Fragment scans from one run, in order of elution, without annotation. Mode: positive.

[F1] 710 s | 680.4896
# big peaks (> 50 %)
663.4612,608.4037,607.3966,551.3347,495.2710
# mid-size peaks (15–50 %)
678.5487,677.5395,664.4641,552.3391,496.2769

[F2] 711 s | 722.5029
# big peaks (> 50 %)
685.4441
# mid-size peaks (15–50 %)
686.4468
# small peaks (≤ 15 %)
664.4664,663.4633,608.4051,607.3978,552.3369,551.3334,495.2704

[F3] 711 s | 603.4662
# big peaks (> 50 %)
603.4662
# small peaks (≤ 15 %)
515.4087,494.4363,493.4312,431.3197,409.3369,321.2069,300.2304,299.2256,155.1429

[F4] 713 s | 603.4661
# big peaks (> 50 %)
603.4672
# small peaks (≤ 15 %)
515.4128,494.4380,493.4317,431.3177,409.3363,353.2706,321.2099,299.2253,155.1421

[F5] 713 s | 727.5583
# big peaks (> 50 %)
727.5574
# mid-size peaks (15–50 %)
685.4454,319.2276
# small peaks (≤ 15 %)
686.4348,640.5086,639.5016,603.4687,445.3021,409.3284,321.2451

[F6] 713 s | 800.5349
# big peaks (> 50 %)
800.5349
# mid-size peaks (15–50 %)
309.2831
# small peaks (≤ 15 %)
798.0651,797.1669,630.4865,629.4880,603.4660,563.4732,353.3224,310.2863

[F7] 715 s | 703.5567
# big peaks (> 50 %)
703.5560,701.5415
# small peaks (≤ 15 %)
615.4987,613.4881,445.2984,419.2831,409.3352,321.2418,319.2266,293.2121

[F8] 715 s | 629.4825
# big peaks (> 50 %)
629.4827
# small peaks (≤ 15 %)
563.4653,541.4238,519.4537,429.2976,408.3239,407.3177,328.2647,327.2558,95.0855

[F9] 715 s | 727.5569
# big peaks (> 50 %)
727.5553
# mid-size peaks (15–50 %)
685.4473
# small peaks (≤ 15 %)
639.5024,603.4674,589.4843,447.3189,445.2972,409.3357,321.2419,319.2284

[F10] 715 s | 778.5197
# big peaks (> 50 %)
778.5211
# mid-size peaks (15–50 %)
309.2831
# small peaks (≤ 15 %)
776.0419,774.8455,310.2896

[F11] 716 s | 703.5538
# big peaks (> 50 %)
703.5554,701.5407
# small peaks (≤ 15 %)
701.4603,615.5027,613.4856,447.3180,445.2957,321.2402,319.2293,293.2116

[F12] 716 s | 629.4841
# big peaks (> 50 %)
629.4815
# small peaks (≤ 15 %)
541.4329,520.4437,519.4439,407.3214,349.2379,327.2571

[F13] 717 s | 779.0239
# big peaks (> 50 %)
779.0206
# mid-size peaks (15–50 %)
309.2852
# small peaks (≤ 15 %)
776.6065,776.5573,775.6138

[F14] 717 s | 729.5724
# big peaks (> 50 %)
729.5719,727.5576
# small peaks (≤ 15 %)
727.4376,685.4463,641.5214,603.4681,445.2951,321.2429,319.2263,317.2125

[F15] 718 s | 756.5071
# big peaks (> 50 %)
756.5070
# mid-size peaks (15–50 %)
309.2815
# small peaks (≤ 15 %)
754.5738,753.5681,691.5543,630.4847,629.4803,591.4575,578.5941,310.2868

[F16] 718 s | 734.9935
# big peaks (> 50 %)
734.9977
# mid-size peaks (15–50 %)
309.2840
# small peaks (≤ 15 %)
732.5815,731.5766,675.5239,603.4683,564.4738,563.4666,310.2888

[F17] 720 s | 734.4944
# big peaks (> 50 %)
734.4938
# small peaks (≤ 15 %)
732.5984,732.5403,732.0144,731.5864,565.4797,564.4779,563.4706,310.2845,309.2824

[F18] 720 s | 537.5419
# big peaks (> 50 %)
282.2831
# mid-size peaks (15–50 %)
299.3091,283.2873,281.2984
# small peaks (≤ 15 %)
537.5446

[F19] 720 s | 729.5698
# big peaks (> 50 %)
729.5722,727.5555,309.2834
# mid-size peaks (15–50 %)
563.4734
# small peaks (≤ 15 %)
727.4725,686.4399,685.4442,564.4763,319.2243,310.2845

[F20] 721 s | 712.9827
# big peaks (> 50 %)
712.9822
# small peaks (≤ 15 %)
711.3829,709.9890,310.2852,309.2837,265.2547

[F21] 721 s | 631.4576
# big peaks (> 50 %)
563.4700
# mid-size peaks (15–50 %)
629.4788,564.4739
# small peaks (≤ 15 %)
565.4771,285.2464

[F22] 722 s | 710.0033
# big peaks (> 50 %)
309.2823
# mid-size peaks (15–50 %)
310.2866
# small peaks (≤ 15 %)
710.0009,707.4912,663.4661,607.3975

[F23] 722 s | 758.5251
# big peaks (> 50 %)
758.5228
# mid-size peaks (15–50 %)
757.0087,756.5073,309.2834
# small peaks (≤ 15 %)
756.5802,755.5883,755.4777,591.4696,589.4791,310.2842

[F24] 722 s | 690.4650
# big peaks (> 50 %)
690.4684
# mid-size peaks (15–50 %)
687.1419,309.2829
# small peaks (≤ 15 %)
687.8101,687.4769,686.8033,601.4921,369.3041,321.2462,293.2172

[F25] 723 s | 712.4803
# big peaks (> 50 %)
712.4797
# small peaks (≤ 15 %)
655.4963,641.5159,589.4903,397.3298,319.2259,310.2867,309.2828,83.0872

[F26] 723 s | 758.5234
# big peaks (> 50 %)
758.5201
# mid-size peaks (15–50 %)
757.0103,756.5076,589.4881,309.2846
# small peaks (≤ 15 %)
756.5917,755.5829,592.4634,591.4700,590.4861

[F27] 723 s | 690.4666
# big peaks (> 50 %)
690.4657
# small peaks (≤ 15 %)
688.1393,687.8092,687.4772,687.1396,686.8004,601.4906,310.2790,309.2827

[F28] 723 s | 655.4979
# big peaks (> 50 %)
655.4979,589.4869
# mid-size peaks (15–50 %)
590.4910
# small peaks (≤ 15 %)
591.4710,567.4493,545.4605,427.2853,377.2777,355.2821,90.9757

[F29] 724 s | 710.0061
# big peaks (> 50 %)
309.2800
# mid-size peaks (15–50 %)
706.4745,641.5119,310.2859
# small peaks (≤ 15 %)
706.4207,655.5000,589.4867

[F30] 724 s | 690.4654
# big peaks (> 50 %)
690.4677
# small peaks (≤ 15 %)
687.8104,687.4749,687.1442,686.8107,310.2867,309.2831,293.2124

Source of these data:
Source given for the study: food metagenome
Mass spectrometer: maXis
Preparation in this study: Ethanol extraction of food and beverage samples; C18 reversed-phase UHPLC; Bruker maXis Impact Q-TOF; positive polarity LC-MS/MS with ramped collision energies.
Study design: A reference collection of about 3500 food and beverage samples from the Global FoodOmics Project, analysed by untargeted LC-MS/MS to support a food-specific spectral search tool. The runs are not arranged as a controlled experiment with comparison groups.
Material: food and beverage
Extract: ethanol
Method: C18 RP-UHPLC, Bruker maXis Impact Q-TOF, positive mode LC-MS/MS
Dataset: Global Foodomics dataset 3500
